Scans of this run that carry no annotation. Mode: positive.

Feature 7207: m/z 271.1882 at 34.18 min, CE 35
253.0947	999
211.0227	321
192.8286	306
158.1112	164
235.1631	145
143.1361	141
146.9315	115
114.9576	113
240.7463	108
129.1560	103
173.1535	96
235.9492	83
206.0295	63
230.1270	61
187.1294	53
87.9853	40

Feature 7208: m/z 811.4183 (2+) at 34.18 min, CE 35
737.1677	999
680.4622	444
788.3140	202
736.4130	200
1165.5103	199
722.9876	157
793.6217	130
666.2417	122
679.8198	106
1164.4722	87
1222.5442	72
728.1099	62
1166.5553	62
1066.4280	59
789.0707	56
802.1255	39
995.4311	39
1065.3813	38
1221.5339	35
308.1772	31

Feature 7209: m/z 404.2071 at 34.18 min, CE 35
387.0523	999
359.9687	92
331.8705	84
275.2601	84
372.2519	79
300.9858	76
229.0048	75
266.7571	75
322.7518	64
376.2530	60
369.3896	50
374.0113	46
289.2524	33
337.0599	33

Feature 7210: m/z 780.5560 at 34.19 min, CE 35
697.3713	999
548.2423	500
520.4688	356
500.5523	353
763.4661	237
439.3488	162
778.0668	161
518.3939	136
647.4459	129
762.3161	112
260.2565	103
533.4584	96
496.3895	46
748.3672	32

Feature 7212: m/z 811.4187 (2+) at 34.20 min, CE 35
736.7823	999
680.2502	566
737.5228	343
788.5541	263
1165.4530	229
680.9808	182
793.6401	139
722.7692	127
666.2057	125
723.5207	105
1066.4888	94
1222.4680	84
1164.3966	71
667.0721	69
1166.5352	49
1223.4087	46
1065.4415	46
794.5867	44
995.5450	41
727.9880	40
439.1653	32

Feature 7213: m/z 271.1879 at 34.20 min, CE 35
253.2316	999
215.0936	274
211.0149	68
161.1473	67
157.0549	63
242.9164	54
192.9445	51
146.9935	42
155.1983	34
201.0699	31

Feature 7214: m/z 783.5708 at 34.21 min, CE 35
502.3885	999
520.5785	887
503.3907	712
553.7918	423
521.3817	383
765.5821	339
736.8654	272
607.5289	248
697.1783	191
600.6320	179
764.7995	178
531.2579	171
703.5223	153
710.3249	142
473.1980	134
316.9317	86
685.2197	76
501.4285	50
370.9314	41

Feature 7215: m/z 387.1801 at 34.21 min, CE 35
281.1105	999
263.0252	372
119.0631	326
127.1021	304
265.2495	224
233.0298	166
245.1357	156
369.1919	140
145.0688	138
137.0939	84
203.1804	57
297.3240	40
214.9187	37
129.0788	35

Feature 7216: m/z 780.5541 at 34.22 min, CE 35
520.3044	999
697.3656	976
558.9374	918
502.3715	897
517.7525	853
500.3251	675
553.2242	498
748.4611	396
570.8266	386
729.5800	324
396.2839	304
762.2194	234
572.4224	208
565.5178	167
663.3738	158
532.8683	147
411.1774	114
482.5779	113
597.0727	109
744.0181	109
746.2681	109
356.7153	97

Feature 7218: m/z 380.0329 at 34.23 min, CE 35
311.9304	999

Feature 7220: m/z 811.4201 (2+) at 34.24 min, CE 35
737.0330	999
680.3736	639
666.3701	210
736.4133	208
788.4609	199
1165.4952	194
723.0479	169
1222.5372	100
737.8985	97
793.6012	95
1164.5850	90
1166.5983	63
1066.4766	61
1065.4957	56
995.4446	45
727.8061	41
671.8315	36
728.5886	35
1067.6292	30

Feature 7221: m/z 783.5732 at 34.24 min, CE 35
502.3004	999
570.7147	850
503.4086	524
708.9185	498
520.4415	407
768.1956	348
554.6537	331
652.4752	255
517.3692	242
655.1325	241
597.6647	229
521.4946	183
548.4618	183
642.7488	159
742.9886	134
285.2744	123
613.2662	118
269.1447	114
505.5721	109
576.2060	99
565.4206	98
282.9270	93

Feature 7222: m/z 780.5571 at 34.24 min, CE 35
500.2721	999
520.4296	939
518.2840	906
502.5318	761
762.2300	609
597.5351	576
474.0731	414
651.2618	414
596.7792	238
453.5143	207
697.3871	159
519.4946	146
317.3223	140
583.5899	140
763.5103	133
682.4833	132
347.3741	123
549.4676	112
445.4135	92
397.0100	59
744.3831	58

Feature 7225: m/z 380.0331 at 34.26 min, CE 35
311.9571	999

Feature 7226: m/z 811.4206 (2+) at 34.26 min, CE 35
736.7552	999
680.2415	522
737.4675	316
1165.5521	184
680.9725	166
788.3098	165
722.7291	138
793.5494	121
666.1708	114
788.9416	107
1066.5563	78
728.0405	72
1166.5225	70
1222.5828	68
1164.4730	65
802.0818	46
723.6004	43
1065.4441	40
1221.6787	39
667.0081	32

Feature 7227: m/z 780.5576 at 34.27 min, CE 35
520.2525	999
500.3483	597
618.6380	326
548.0134	303
502.3607	285
552.1884	282
458.3715	278
597.2735	272
379.0382	271
697.2894	215
762.4925	167
696.1994	154
595.3132	143
763.2767	120
612.7192	99
720.1550	99
518.3569	96
611.4951	92
439.2764	73
568.6487	63
436.2694	48
474.9590	47

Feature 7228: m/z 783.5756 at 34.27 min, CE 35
503.3957	999
521.3889	910
502.4586	757
520.1884	688
559.0896	476
555.3594	430
720.4884	305
483.9363	273
765.3629	237
283.1934	237
457.5388	234
749.4726	160
685.6478	153
604.2127	152
623.7673	148
515.3163	135
533.8401	134
603.4197	132
697.0582	128
483.0900	125
716.1802	116
736.9828	110

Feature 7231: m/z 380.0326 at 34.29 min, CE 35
311.8959	999

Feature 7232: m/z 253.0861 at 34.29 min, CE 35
151.1297	999
238.1486	144
128.9287	121
225.1378	113
103.0896	72
239.1673	62
197.1375	54
226.2793	47
185.0569	30

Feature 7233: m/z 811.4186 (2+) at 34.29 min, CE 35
736.9265	999
680.5303	333
788.5333	185
1165.5760	154
679.9262	130
666.1906	122
722.8055	109
1066.6267	88
1164.5222	69
793.7745	69
737.9457	62
1222.5281	56
723.5167	51
728.1363	46
1166.5095	39
801.9417	38
681.3361	37
995.4507	36
1221.5726	34
667.0660	33
1065.5818	32
1223.5718	31

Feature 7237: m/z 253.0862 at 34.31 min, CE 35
151.1006	999
238.2280	110
129.0887	89
152.1744	64
212.2572	44
239.1221	34
106.9918	33
179.1113	31

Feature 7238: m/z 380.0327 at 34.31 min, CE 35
311.9593	999

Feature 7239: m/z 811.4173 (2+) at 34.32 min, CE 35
736.7521	999
680.2107	490
737.4741	299
1165.5417	167
788.2919	163
680.9877	151
666.2615	144
1164.6328	104
722.8068	102
793.6574	99
1066.4290	80
1222.5398	73
788.9860	68
728.0786	53
1166.4677	50
666.9450	49
723.6116	43
802.0747	40
671.5634	40
1065.3831	39
995.4272	35
1221.5533	35

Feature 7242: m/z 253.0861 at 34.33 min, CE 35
151.1495	999
238.1159	165
225.1489	118
128.9919	104
238.9605	70
151.9835	51
197.1580	49
169.1595	34

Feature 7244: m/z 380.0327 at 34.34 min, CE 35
311.9133	999

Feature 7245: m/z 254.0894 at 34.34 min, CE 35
152.0701	999
151.0788	744
239.1531	218
240.1126	172
186.1287	74
195.0208	60
130.0123	49
225.0283	49
169.1088	47
128.9471	38
107.9108	37
105.0581	30

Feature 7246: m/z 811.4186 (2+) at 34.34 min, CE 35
736.7524	999
680.2188	537
737.4573	383
788.5014	280
1165.4939	209
680.9954	167
722.9523	138
666.1927	128
1164.4501	93
793.5855	92
1222.5299	84
1066.4855	77
727.9937	61
1166.5264	60
666.9745	59
1223.6064	45
1065.4893	44
802.0941	40
994.3422	33

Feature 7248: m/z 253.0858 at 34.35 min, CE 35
151.0735	999
225.2115	205
129.1071	137
239.0648	131
152.1859	118
238.1127	86
197.0838	72
185.0832	49

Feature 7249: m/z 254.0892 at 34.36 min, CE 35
152.1226	999
151.1202	984
239.1590	293
226.0751	230
198.1909	146
129.0122	62
195.1248	36
142.1458	34
153.1842	34
237.9985	33
103.9395	33
225.1437	30

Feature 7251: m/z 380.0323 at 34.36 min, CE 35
311.9055	999

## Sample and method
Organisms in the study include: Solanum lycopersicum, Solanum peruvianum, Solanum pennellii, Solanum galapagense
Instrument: LTQ-FT (Thermo Fisher Scientific)
This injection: organism: Solanum habrochaites; cultivar: LA1777; tissue: fruit
Data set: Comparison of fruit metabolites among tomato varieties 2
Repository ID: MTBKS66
